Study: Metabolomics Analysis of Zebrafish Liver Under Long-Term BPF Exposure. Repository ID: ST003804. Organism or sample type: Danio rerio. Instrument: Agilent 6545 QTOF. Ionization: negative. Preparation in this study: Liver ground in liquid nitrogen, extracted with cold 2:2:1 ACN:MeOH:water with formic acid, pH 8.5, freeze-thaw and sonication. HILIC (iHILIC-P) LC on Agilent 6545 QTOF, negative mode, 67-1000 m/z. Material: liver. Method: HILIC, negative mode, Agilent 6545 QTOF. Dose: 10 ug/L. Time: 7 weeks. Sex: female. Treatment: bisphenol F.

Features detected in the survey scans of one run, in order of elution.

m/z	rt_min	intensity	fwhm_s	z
246.0	0.30	2.9e2	8	-
957.0	0.43	2.8e2	27	-
129.0	0.48	2.8e2	9	-
246.0	0.51	2.9e2	6	-
105.9	0.63	2.5e2	9	-
85.0	0.64	2.8e2	18	-
101.0	0.66	3.2e2	16	-
485.1	0.69	3.3e2	13	-
238.0	0.69	2.7e2	6	-
154.9	0.71	3.9e2	13	-
136.0	0.71	3.8e2	19	-
129.1	0.71	3.2e2	10	-
150.0	0.71	3.1e2	18	-
232.9	0.71	2.9e2	10	-
171.1	0.73	2.4e2	10	-
210.9	0.74	3.0e2	10	-
343.1	0.76	2.6e2	10	-
238.1	0.89	2.8e2	10	-
279.2	0.93	4.5e2	6	-
315.1	0.93	4.3e2	4	-
381.2	0.93	3.2e2	6	-
481.3	0.94	3.7e2	5	-
129.1	0.94	2.6e2	7	-
424.2	0.96	4.6e2	4	-
450.2	0.96	3.2e2	5	-
354.2	0.96	2.9e2	4	-
780.5	0.98	4.6e2	4	-
317.2	0.98	4.2e2	4	-
321.2	0.98	2.5e2	5	-
125.9	0.99	4.0e2	18	-
265.2	0.99	3.5e2	7	-
440.2	1.01	4.3e2	5	-
285.2	1.01	4.2e2	6	-
334.1	1.01	3.5e2	4	-
239.1	1.03	3.4e2	6	-
812.5	1.04	3.8e2	5	-
266.6	1.04	3.4e2	7	-
740.4	1.06	4.2e2	7	-
750.5	1.06	3.7e2	6	-
772.5	1.06	3.5e2	6	-
